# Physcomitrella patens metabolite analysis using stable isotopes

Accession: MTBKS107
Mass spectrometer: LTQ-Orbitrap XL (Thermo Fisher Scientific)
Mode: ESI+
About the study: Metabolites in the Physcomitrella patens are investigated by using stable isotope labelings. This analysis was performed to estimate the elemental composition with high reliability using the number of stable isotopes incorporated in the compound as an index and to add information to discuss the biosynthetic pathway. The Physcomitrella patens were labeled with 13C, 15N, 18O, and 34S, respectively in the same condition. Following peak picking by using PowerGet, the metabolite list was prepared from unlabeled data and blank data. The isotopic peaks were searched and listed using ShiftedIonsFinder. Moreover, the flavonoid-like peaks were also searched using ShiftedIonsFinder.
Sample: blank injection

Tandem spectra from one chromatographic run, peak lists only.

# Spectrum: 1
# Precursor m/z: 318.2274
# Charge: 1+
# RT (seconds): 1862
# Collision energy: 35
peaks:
96.9914 [6]  137.0447 [12]  155.1115 [5]  156.1737 [3]  157.0136 [4]
159.0896 [7]  165.1816 [3]  177.1343 [6]  179.1636 [3]  195.2400 [5]
206.0773 [4]  212.9813 [4]  214.9646 [18]  219.0983 [3]  232.9259 [3]
237.0100 [20]  240.9398 [4]  244.0953 [2]  254.9770 [86]  255.8388 [3]
258.2143 [3]  260.2394 [3]  272.8464 [100]  277.0386 [14]  277.8946 [2]
282.1415 [3]  300.1172 [14]  300.7847 [12]  302.9372 [3]  311.2924 [3]
END

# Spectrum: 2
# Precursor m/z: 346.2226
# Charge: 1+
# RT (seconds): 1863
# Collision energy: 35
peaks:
126.8378 [3]  141.0742 [6]  155.0440 [4]  173.1127 [2]  183.0532 [12]
201.1249 [11]  205.2555 [3]  223.2101 [7]  225.2009 [9]  235.0229 [6]
236.9602 [2]  240.9553 [7]  241.7892 [2]  252.2038 [2]  253.7509 [3]
254.9724 [7]  265.0356 [4]  282.3433 [8]  283.1481 [52]  286.2476 [5]
288.2082 [6]  299.7684 [5]  301.0230 [100]  304.1658 [2]  304.8966 [9]
310.0281 [8]  310.8691 [5]  328.1820 [29]  329.1318 [10]  329.7888 [4]
END

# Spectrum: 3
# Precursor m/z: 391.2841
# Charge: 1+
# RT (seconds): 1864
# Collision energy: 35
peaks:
139.1825 [3]  149.0917 [100]  150.1985 [2]  167.0379 [21]  181.1077 [2]
260.1091 [9]  260.7388 [11]  278.9142 [40]  279.9293 [3]  292.7535 [2]
296.8081 [4]  297.9633 [7]  299.0912 [11]  309.0863 [5]  310.9863 [4]
327.1975 [27]  331.0367 [3]  344.9133 [10]  346.1111 [6]  347.0250 [6]
349.3074 [2]  350.1940 [3]  351.1824 [2]  370.0873 [2]  372.2228 [8]
373.1836 [9]  374.1545 [3]
END

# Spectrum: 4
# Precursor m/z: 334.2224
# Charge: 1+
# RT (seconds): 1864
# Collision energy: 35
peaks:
97.0778 [5]  100.9043 [15]  110.9982 [12]  113.0523 [41]  139.0271 [10]
156.9732 [18]  170.1382 [4]  171.1061 [9]  186.0225 [4]  187.1810 [9]
195.0950 [5]  215.1577 [9]  227.1098 [7]  231.2673 [12]  236.1551 [5]
241.1610 [6]  250.1032 [10]  253.2202 [9]  257.1851 [10]  260.0490 [9]
268.7513 [4]  269.8321 [20]  270.8897 [100]  276.2515 [12]  288.3596 [18]
289.0613 [49]  291.0577 [7]  293.1293 [11]  298.1634 [8]  298.9096 [8]
302.0195 [5]  311.9400 [7]  315.7633 [35]  316.3867 [44]  317.0782 [11]
323.1389 [5]
END

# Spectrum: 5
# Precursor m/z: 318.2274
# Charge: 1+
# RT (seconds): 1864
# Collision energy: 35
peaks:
95.1189 [3]  109.0848 [8]  123.0270 [11]  137.1277 [11]  155.1408 [5]
157.1463 [5]  159.0278 [8]  161.1491 [4]  196.9763 [2]  214.9240 [14]
216.2531 [2]  236.9711 [8]  241.0093 [4]  253.7522 [5]  254.8133 [69]
258.2736 [3]  272.9666 [100]  276.9186 [19]  294.7998 [8]  299.9993 [26]
301.1366 [13]  310.0165 [3]
END

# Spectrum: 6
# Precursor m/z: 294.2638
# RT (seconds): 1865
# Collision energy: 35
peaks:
230.8860 [4]  248.0457 [5]  249.1359 [100]  252.9301 [3]  276.0939 [9]
END

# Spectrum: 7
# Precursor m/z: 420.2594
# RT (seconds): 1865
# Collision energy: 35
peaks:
135.1691 [2]  159.0772 [2]  196.8382 [3]  285.1588 [2]  317.0779 [7]
338.9263 [15]  341.1896 [8]  357.3161 [100]  375.0642 [14]  379.0385 [4]
402.2636 [17]  403.3203 [2]
END

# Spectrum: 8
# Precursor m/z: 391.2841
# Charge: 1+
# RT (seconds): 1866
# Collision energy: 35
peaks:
123.1479 [5]  149.0331 [100]  150.1001 [4]  154.9508 [2]  167.1001 [25]
169.2022 [4]  171.1474 [2]  195.1576 [4]  258.0835 [3]  259.3006 [4]
278.3369 [2]  279.0057 [33]  280.1111 [3]  286.8377 [3]  296.8682 [5]
297.9744 [6]  299.0793 [6]  309.1287 [10]  310.2426 [4]  313.2982 [2]
327.0619 [23]  328.2150 [5]  329.1486 [4]  343.8913 [3]  345.0469 [16]
346.2730 [8]  347.2999 [6]  348.3053 [2]  349.0971 [2]  349.8695 [5]
351.0360 [3]  354.3155 [3]  372.0527 [9]  373.1071 [8]  374.1076 [2]
END

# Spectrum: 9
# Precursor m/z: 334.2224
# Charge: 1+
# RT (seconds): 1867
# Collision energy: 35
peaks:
96.9512 [8]  99.1310 [10]  101.0045 [9]  111.0731 [36]  113.0723 [34]
115.0401 [13]  121.1137 [12]  122.9748 [28]  125.0145 [5]  131.0030 [6]
139.0428 [16]  141.0272 [13]  143.0657 [10]  153.1515 [18]  156.9986 [10]
170.9801 [26]  179.1237 [5]  182.7961 [5]  187.2140 [5]  192.8554 [9]
227.9219 [10]  230.9237 [3]  235.1045 [4]  255.0800 [9]  256.7138 [19]
260.0432 [4]  271.2791 [76]  273.9753 [4]  283.6983 [9]  288.7455 [100]
290.9499 [6]  292.8766 [29]  310.8975 [9]  314.1025 [7]  316.1571 [92]
317.2304 [17]
END

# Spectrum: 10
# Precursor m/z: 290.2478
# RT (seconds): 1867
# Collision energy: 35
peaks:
219.2805 [100]  244.9433 [3]  248.8380 [3]  272.2062 [2]
END

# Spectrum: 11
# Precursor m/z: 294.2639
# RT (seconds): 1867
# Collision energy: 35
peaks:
249.0640 [100]  276.2264 [11]
END

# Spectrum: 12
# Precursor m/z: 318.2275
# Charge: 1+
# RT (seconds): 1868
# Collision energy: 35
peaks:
95.0692 [4]  96.9301 [13]  99.1345 [4]  111.1418 [4]  123.0191 [18]
128.9235 [5]  137.1445 [18]  143.0874 [4]  155.1343 [4]  159.1187 [11]
161.0841 [3]  179.1600 [5]  180.9013 [3]  183.2175 [7]  212.8297 [4]
214.2211 [6]  215.1672 [20]  221.1105 [3]  225.2381 [4]  230.0929 [3]
237.1018 [27]  241.9568 [4]  243.8050 [3]  245.1082 [4]  254.8286 [83]
262.2049 [3]  271.9658 [12]  272.7524 [100]  274.9730 [6]  277.0303 [28]
278.0746 [5]  283.0754 [5]  290.2495 [10]  297.6783 [5]  300.1129 [46]
301.0318 [40]
END

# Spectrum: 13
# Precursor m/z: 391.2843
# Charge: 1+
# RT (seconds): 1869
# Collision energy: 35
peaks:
123.1277 [4]  149.0446 [100]  150.0586 [4]  166.9732 [26]  169.1474 [3]
209.2236 [3]  259.8386 [6]  269.1192 [3]  278.9770 [35]  284.9948 [3]
291.2142 [2]  296.9836 [4]  298.0104 [9]  299.1439 [8]  309.0247 [6]
311.1275 [2]  326.3039 [4]  327.0732 [15]  328.1899 [6]  329.0229 [3]
344.0460 [2]  344.9697 [13]  346.0400 [5]  347.0344 [8]  349.8636 [2]
355.1815 [4]  372.1449 [10]  373.1730 [6]  374.2148 [6]
END

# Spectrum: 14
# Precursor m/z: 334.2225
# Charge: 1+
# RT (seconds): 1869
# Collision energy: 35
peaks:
96.9168 [10]  109.1111 [7]  111.1436 [19]  113.1488 [48]  115.0316 [6]
116.9671 [6]  123.1207 [21]  125.0899 [5]  135.0714 [10]  141.0133 [11]
165.1813 [11]  171.1837 [16]  213.2422 [5]  214.7853 [21]  253.0158 [23]
256.9861 [8]  260.2901 [19]  266.9910 [6]  268.8809 [5]  269.8640 [13]
270.8936 [100]  276.3474 [6]  288.1440 [23]  289.0674 [78]  290.1172 [10]
291.0058 [7]  292.9325 [46]  298.9758 [24]  306.2955 [6]  307.2069 [7]
310.7787 [13]  313.8208 [12]  314.8744 [5]  316.1023 [40]  316.8789 [53]
318.9162 [16]
END

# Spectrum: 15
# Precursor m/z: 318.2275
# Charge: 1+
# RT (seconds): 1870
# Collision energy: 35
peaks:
95.1062 [7]  97.0797 [4]  112.9665 [3]  127.1486 [2]  137.1072 [9]
141.0982 [11]  155.1983 [9]  157.1217 [4]  158.9745 [11]  194.9883 [3]
197.1915 [6]  213.1736 [2]  214.9925 [22]  236.9810 [14]  238.9206 [3]
244.7570 [3]  254.9053 [83]  262.0457 [5]  271.8356 [11]  273.0172 [100]
274.0811 [2]  277.0432 [9]  277.7280 [3]  283.0448 [3]  293.9019 [3]
300.1844 [24]  301.0904 [9]  304.7255 [5]  308.9237 [2]
END

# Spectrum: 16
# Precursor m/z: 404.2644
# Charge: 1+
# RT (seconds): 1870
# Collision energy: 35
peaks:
119.0732 [3]  129.1425 [2]  137.0005 [4]  139.1391 [5]  157.0654 [3]
169.1934 [15]  177.1489 [5]  179.2023 [4]  194.9788 [7]  223.0488 [12]
226.8897 [6]  235.9778 [3]  239.2371 [3]  241.1454 [7]  245.0234 [3]
265.2506 [3]  281.2641 [7]  283.0710 [13]  283.9413 [3]  287.0991 [3]
298.8641 [6]  301.1055 [7]  305.2874 [9]  307.1384 [3]  315.9660 [4]
323.0435 [28]  325.3167 [10]  330.3221 [3]  341.2126 [100]  358.2657 [22]
359.1726 [25]  362.7741 [8]  385.2973 [4]  386.2156 [25]  387.2414 [10]
395.8983 [2]
END

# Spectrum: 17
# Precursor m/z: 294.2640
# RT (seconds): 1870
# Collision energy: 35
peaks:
172.9007 [3]  230.8211 [8]  249.1721 [100]  253.0567 [3]  276.2048 [9]
END

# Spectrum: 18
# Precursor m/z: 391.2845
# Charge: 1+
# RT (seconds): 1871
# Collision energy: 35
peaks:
123.0840 [3]  149.0318 [100]  150.1292 [4]  167.0697 [20]  169.0530 [4]
259.1975 [2]  259.8206 [4]  261.8559 [2]  268.9783 [3]  270.7959 [2]
278.9287 [38]  279.9509 [6]  297.3034 [9]  298.1465 [6]  299.0313 [8]
309.1869 [6]  310.9541 [3]  326.2266 [5]  327.1335 [23]  328.2790 [4]
329.0135 [5]  344.0157 [2]  345.0948 [13]  347.2491 [6]  348.3751 [3]
349.9417 [3]  350.8279 [3]  355.2036 [3]  372.1888 [5]  372.9670 [9]
374.0533 [6]
END

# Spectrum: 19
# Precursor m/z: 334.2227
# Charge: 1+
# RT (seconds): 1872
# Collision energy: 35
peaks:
96.9563 [24]  99.0954 [3]  109.1304 [9]  111.1302 [19]  113.0979 [44]
115.0215 [4]  123.1285 [15]  127.1159 [3]  151.0796 [8]  157.0718 [24]
157.9732 [3]  167.1395 [4]  169.1861 [11]  174.8429 [5]  180.0639 [6]
181.2079 [7]  187.0389 [15]  212.8623 [13]  215.0162 [5]  237.0627 [6]
251.2900 [3]  251.9890 [3]  252.8061 [5]  262.2617 [5]  271.0957 [100]
271.7740 [4]  275.3212 [10]  278.0789 [4]  287.8879 [14]  288.8680 [68]
292.9996 [15]  316.2769 [46]  317.2672 [12]  319.9258 [10]  322.1532 [6]
325.1567 [9]
END

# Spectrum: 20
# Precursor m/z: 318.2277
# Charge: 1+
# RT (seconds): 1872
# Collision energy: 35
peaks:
93.0005 [2]  95.0331 [5]  97.0994 [9]  113.0876 [5]  116.0710 [2]
123.1017 [16]  137.1794 [22]  153.0129 [2]  155.1565 [4]  156.8594 [12]
158.9799 [14]  166.9813 [2]  177.2115 [5]  197.0765 [3]  199.1858 [4]
213.1227 [4]  214.8005 [26]  237.0331 [20]  244.2721 [10]  246.0224 [4]
255.1262 [68]  256.2964 [3]  260.1718 [6]  271.7127 [10]  272.9012 [100]
276.8853 [31]  277.8354 [3]  283.1751 [4]  287.7320 [2]  294.8301 [6]
297.6742 [4]  300.1371 [51]  301.1916 [17]  303.2484 [2]  309.8670 [4]
END

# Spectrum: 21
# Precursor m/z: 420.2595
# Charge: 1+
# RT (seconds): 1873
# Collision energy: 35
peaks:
137.1333 [4]  153.1019 [3]  169.1729 [4]  171.0530 [2]  197.2041 [3]
239.0116 [3]  247.0677 [2]  276.9020 [2]  288.0029 [2]  296.7996 [2]
299.0098 [4]  322.8784 [2]  339.2333 [14]  357.0714 [100]  359.9287 [4]
373.0186 [2]  375.0831 [13]  380.2382 [4]  399.8848 [3]  402.2137 [8]
403.1842 [2]  411.3370 [2]
END

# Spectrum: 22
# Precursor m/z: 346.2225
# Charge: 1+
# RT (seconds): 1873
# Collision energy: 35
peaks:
101.1287 [5]  108.9743 [8]  123.1328 [9]  136.9742 [6]  141.1496 [5]
146.1251 [10]  147.0107 [8]  150.8995 [5]  169.0397 [5]  177.1448 [8]
183.1347 [8]  215.1242 [10]  223.0728 [9]  226.7371 [4]  241.0498 [8]
243.2523 [4]  256.8759 [4]  263.1653 [11]  265.2667 [48]  267.1899 [5]
268.9958 [5]  283.2641 [100]  285.9220 [10]  286.9964 [4]  299.9295 [15]
300.9518 [97]  302.0329 [14]  305.0237 [13]  310.2360 [5]  311.2053 [4]
315.6929 [5]  322.7116 [6]  328.1297 [81]  329.1642 [10]  335.9667 [7]
337.9616 [5]
END

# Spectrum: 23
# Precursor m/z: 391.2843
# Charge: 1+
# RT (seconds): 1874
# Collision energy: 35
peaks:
113.0766 [2]  148.9846 [100]  150.1241 [4]  167.1219 [17]  169.1406 [4]
197.1572 [3]  259.8824 [6]  278.3203 [4]  278.9693 [35]  279.9649 [4]
291.3134 [4]  296.8986 [4]  297.8901 [8]  298.9722 [6]  309.1859 [8]
311.3017 [3]  326.0669 [2]  326.9744 [27]  328.0251 [7]  328.9589 [6]
332.1851 [2]  344.4120 [5]  345.0397 [20]  346.0299 [10]  347.1663 [6]
348.7669 [4]  349.9029 [3]  353.9370 [5]  355.1754 [5]  372.3856 [9]
373.3255 [14]  374.2602 [3]  382.3906 [3]
END

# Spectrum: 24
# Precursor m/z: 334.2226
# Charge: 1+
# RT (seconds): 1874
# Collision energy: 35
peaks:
97.0152 [23]  111.0372 [31]  113.0865 [77]  123.1349 [24]  124.9475 [11]
137.1386 [14]  139.1255 [10]  145.1015 [7]  152.8564 [11]  155.1113 [14]
165.1083 [10]  171.1136 [20]  174.9978 [10]  184.9979 [7]  205.2474 [8]
211.0794 [6]  212.9732 [8]  215.1613 [11]  218.0147 [10]  219.1395 [15]
223.1209 [7]  228.0540 [9]  252.9539 [7]  259.9529 [8]  270.2025 [24]
270.9982 [71]  278.3079 [12]  287.9789 [30]  288.8784 [76]  292.9322 [35]
299.1526 [19]  301.2641 [11]  311.8705 [11]  315.9491 [100]  317.0284 [57]
320.1808 [9]
END

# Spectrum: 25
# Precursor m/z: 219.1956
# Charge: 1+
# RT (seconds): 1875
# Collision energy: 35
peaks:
69.0292 [4]  74.9370 [3]  83.0893 [2]  95.1006 [4]  107.0175 [2]
109.0004 [8]  118.9340 [2]  121.1184 [17]  133.0734 [11]  135.1591 [24]
144.8517 [23]  146.9845 [10]  156.9291 [3]  159.1826 [40]  161.1941 [25]
163.0968 [36]  169.2019 [3]  173.1141 [46]  174.1808 [10]  177.1844 [56]
177.9942 [57]  187.1636 [28]  189.1246 [9]  190.2209 [11]  191.2464 [35]
194.9199 [3]  198.0169 [19]  198.9026 [38]  201.2211 [100]  203.2169 [79]
212.1647 [7]
END

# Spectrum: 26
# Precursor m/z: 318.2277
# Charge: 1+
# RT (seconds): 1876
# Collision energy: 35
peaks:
95.1072 [7]  116.0817 [2]  118.9144 [5]  123.1654 [15]  141.0981 [10]
159.0746 [9]  173.1461 [4]  177.1967 [2]  179.1253 [8]  180.8655 [3]
214.9963 [35]  236.0804 [2]  237.0905 [11]  239.0826 [5]  241.0673 [2]
245.1260 [3]  248.2450 [3]  255.0526 [89]  259.0297 [3]  262.1142 [13]
264.2426 [2]  269.1379 [3]  272.1547 [18]  273.0095 [100]  274.0657 [3]
274.8818 [3]  276.9350 [25]  278.1555 [3]  282.3116 [4]  283.1625 [8]
285.2846 [4]  300.0635 [32]  301.0391 [12]  308.9379 [8]  309.8149 [8]
END

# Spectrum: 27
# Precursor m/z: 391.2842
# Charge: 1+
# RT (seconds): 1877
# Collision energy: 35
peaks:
123.1579 [5]  148.9825 [100]  150.1278 [4]  153.1000 [2]  167.0807 [20]
169.0863 [4]  278.2660 [4]  278.9788 [40]  280.0675 [2]  297.0901 [4]
297.8476 [8]  299.0617 [7]  309.1993 [6]  311.0869 [4]  327.2279 [17]
328.2505 [5]  329.1418 [4]  345.1216 [12]  346.1956 [5]  347.0927 [5]
349.7743 [4]  354.8238 [5]  372.2046 [8]  373.0096 [13]  374.0380 [3]
END

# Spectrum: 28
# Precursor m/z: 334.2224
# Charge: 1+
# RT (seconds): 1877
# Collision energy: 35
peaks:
97.0223 [14]  99.1092 [14]  101.0796 [9]  113.0589 [33]  119.0126 [6]
123.1461 [18]  123.9765 [6]  153.1008 [7]  156.8326 [12]  171.0736 [12]
178.8595 [5]  183.2021 [7]  187.1729 [6]  191.0925 [7]  202.1087 [7]
205.1292 [7]  213.1466 [18]  230.0845 [9]  231.0806 [13]  240.9901 [5]
253.1478 [13]  255.1774 [13]  260.1656 [4]  270.8551 [100]  276.3206 [4]
284.8890 [13]  288.1712 [17]  289.0232 [60]  292.8451 [22]  298.3457 [17]
299.3517 [7]  304.0555 [6]  310.7189 [8]  316.1443 [38]  317.1105 [30]
326.2613 [5]
END

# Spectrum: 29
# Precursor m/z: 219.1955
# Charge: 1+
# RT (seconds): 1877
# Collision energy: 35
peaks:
86.9853 [4]  95.0303 [10]  104.9416 [10]  107.0001 [4]  109.0235 [3]
111.0996 [3]  121.0776 [15]  125.1373 [4]  133.1151 [9]  135.1568 [14]
145.1449 [34]  147.9287 [7]  159.2084 [38]  163.1609 [15]  167.8536 [8]
168.9559 [9]  172.9726 [33]  177.1715 [48]  177.9351 [53]  183.1212 [6]
185.2312 [5]  187.1048 [11]  189.8965 [6]  191.0282 [39]  200.1517 [7]
201.1739 [100]  203.2515 [92]  205.0361 [2]
END

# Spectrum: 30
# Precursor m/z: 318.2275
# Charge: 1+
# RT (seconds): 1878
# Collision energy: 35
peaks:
97.1358 [5]  98.8850 [3]  109.0379 [7]  111.0356 [5]  113.0272 [8]
139.0962 [4]  141.1157 [17]  154.9613 [4]  157.0595 [7]  159.0309 [12]
165.0167 [7]  179.1158 [10]  187.1341 [5]  197.0380 [11]  205.1438 [5]
213.1118 [18]  215.0239 [42]  218.2703 [5]  221.1702 [3]  235.2148 [8]
237.0777 [16]  240.9373 [6]  243.9227 [5]  245.0566 [3]  253.1131 [4]
254.9075 [96]  262.0552 [13]  272.2631 [52]  273.1136 [100]  277.1753 [20]
283.1849 [11]  295.0609 [4]  296.9579 [6]  300.0721 [64]  300.9929 [18]
308.8119 [10]
END

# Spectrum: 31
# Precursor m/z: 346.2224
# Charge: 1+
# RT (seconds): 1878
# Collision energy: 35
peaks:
111.1427 [5]  123.1580 [3]  129.9184 [10]  137.1294 [3]  146.1894 [3]
147.1751 [7]  155.1610 [3]  159.1509 [5]  168.9287 [4]  180.2266 [4]
183.0887 [25]  195.2171 [10]  197.2101 [7]  219.7889 [8]  223.0238 [6]
225.2619 [9]  237.2649 [6]  241.1154 [8]  249.1832 [6]  255.2058 [9]
259.9721 [3]  265.1040 [58]  266.8797 [2]  269.1706 [4]  276.3290 [4]
282.9005 [100]  288.0897 [4]  293.3518 [7]  298.1485 [6]  301.1324 [96]
304.9330 [15]  306.2349 [11]  311.1991 [5]  328.2644 [76]  329.0328 [9]
END

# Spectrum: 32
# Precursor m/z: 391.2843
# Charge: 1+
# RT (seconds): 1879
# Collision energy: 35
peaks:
139.1623 [2]  148.9990 [100]  150.1478 [5]  167.0779 [21]  169.0353 [4]
171.0583 [3]  224.7573 [3]  239.2786 [2]  260.0612 [10]  260.7274 [10]
267.0037 [3]  279.0362 [39]  280.1376 [4]  296.9942 [7]  298.1399 [13]
299.0576 [9]  309.2222 [7]  311.0079 [3]  326.9556 [27]  328.2866 [2]
329.0845 [7]  344.1196 [5]  345.0887 [18]  346.3145 [8]  347.1513 [9]
349.8428 [5]  351.1634 [3]  355.2901 [3]  372.2302 [17]  373.1970 [8]
374.2563 [4]
END

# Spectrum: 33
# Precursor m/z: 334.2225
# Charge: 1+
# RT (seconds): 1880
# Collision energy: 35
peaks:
101.0881 [10]  111.0441 [23]  113.0563 [57]  123.1460 [10]  135.1103 [5]
141.0036 [8]  143.1625 [4]  150.1916 [7]  153.0663 [17]  155.0957 [7]
157.0772 [14]  166.9017 [5]  168.9925 [5]  174.9616 [6]  177.1506 [4]
179.2113 [3]  186.8307 [7]  193.2328 [4]  196.9766 [5]  230.8887 [7]
253.3044 [7]  258.1234 [5]  270.9399 [100]  274.3379 [11]  289.0266 [40]
290.3584 [8]  291.0504 [4]  292.2354 [5]  292.9686 [20]  295.0854 [4]
298.1540 [17]  303.9181 [10]  316.1676 [53]  317.1239 [26]  318.0036 [5]
318.9791 [5]
END

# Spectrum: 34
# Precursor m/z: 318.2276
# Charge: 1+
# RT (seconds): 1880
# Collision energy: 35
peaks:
95.0739 [12]  97.1282 [13]  99.0791 [7]  113.1509 [2]  137.1094 [19]
141.1665 [16]  151.0651 [3]  155.1084 [8]  159.0233 [20]  177.0660 [9]
179.0389 [6]  191.8624 [5]  196.0258 [3]  197.0172 [12]  215.1357 [31]
226.0411 [2]  227.0406 [5]  237.0949 [11]  239.0119 [9]  241.2620 [3]
243.2833 [4]  244.0998 [5]  255.0344 [87]  255.7500 [2]  258.1786 [3]
262.0831 [5]  273.0498 [100]  273.8514 [6]  276.8920 [26]  277.8943 [4]
281.9765 [4]  295.0721 [3]  300.0874 [38]  301.0187 [15]  309.7614 [10]
END

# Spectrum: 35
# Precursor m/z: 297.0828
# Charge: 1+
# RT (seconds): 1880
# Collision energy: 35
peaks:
279.1492 [13]  281.0532 [100]
END

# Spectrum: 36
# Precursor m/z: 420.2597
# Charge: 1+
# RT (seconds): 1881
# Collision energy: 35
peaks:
123.0980 [12]  137.0128 [3]  138.9776 [3]  165.1463 [2]  209.2068 [2]
213.2662 [5]  230.1070 [2]  297.2570 [4]  299.0036 [3]  303.1367 [3]
317.0189 [2]  334.2656 [2]  339.1805 [21]  357.2923 [100]  374.7638 [23]
378.9305 [5]  402.2954 [25]  403.0424 [3]  406.1711 [5]
END

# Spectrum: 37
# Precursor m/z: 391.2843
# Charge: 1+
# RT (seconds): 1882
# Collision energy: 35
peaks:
123.1396 [7]  149.1292 [100]  150.0771 [5]  157.1927 [3]  166.9864 [21]
169.1087 [2]  225.1777 [3]  251.2073 [2]  253.1714 [2]  259.9404 [8]
260.7403 [12]  270.8608 [2]  278.9812 [41]  291.3049 [2]  296.9258 [3]
297.9709 [11]  299.0240 [9]  309.0118 [5]  311.2679 [2]  327.0889 [20]
328.3266 [7]  329.2326 [4]  344.8956 [15]  345.8245 [4]  347.1417 [6]
349.3162 [4]  350.7677 [2]  372.2522 [13]  373.2007 [7]  373.8765 [4]
END

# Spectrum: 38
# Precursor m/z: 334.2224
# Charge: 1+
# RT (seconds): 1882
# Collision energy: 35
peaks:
96.9725 [14]  98.9774 [7]  101.0216 [7]  109.0602 [4]  113.0576 [73]
119.0845 [12]  121.1268 [11]  123.0162 [28]  137.0180 [15]  141.1183 [8]
155.1750 [14]  156.8709 [10]  169.1136 [8]  170.9316 [10]  175.1463 [4]
183.1763 [18]  186.9915 [26]  195.2391 [8]  205.9687 [4]  212.8966 [10]
215.1423 [9]  218.2086 [8]  230.8788 [17]  253.1034 [33]  260.2324 [12]
263.1394 [6]  269.3262 [5]  270.8628 [93]  280.1811 [8]  287.8702 [9]
288.8134 [100]  291.0732 [10]  293.0251 [36]  297.9680 [15]  316.1052 [80]
317.1125 [42]
END

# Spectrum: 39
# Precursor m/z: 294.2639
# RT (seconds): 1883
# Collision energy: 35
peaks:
101.0758 [3]  220.0452 [4]  230.8041 [6]  235.9216 [2]  249.0884 [100]
252.9545 [3]  253.9463 [3]  276.1847 [14]
END

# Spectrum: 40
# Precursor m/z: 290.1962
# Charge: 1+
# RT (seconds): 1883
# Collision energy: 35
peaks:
116.1376 [2]  121.0569 [3]  123.0188 [4]  124.9414 [7]  127.0712 [16]
133.1233 [3]  149.0953 [7]  172.1774 [26]  187.1919 [4]  191.9552 [8]
192.9174 [9]  218.1352 [7]  219.2391 [75]  225.8237 [14]  226.7765 [53]
230.7850 [6]  232.0109 [7]  233.2637 [4]  233.9787 [5]  241.7375 [3]
243.8757 [10]  245.0596 [41]  247.8561 [9]  248.9984 [100]  260.2576 [4]
267.7349 [9]  272.2569 [48]  273.1026 [82]  277.9145 [7]
END
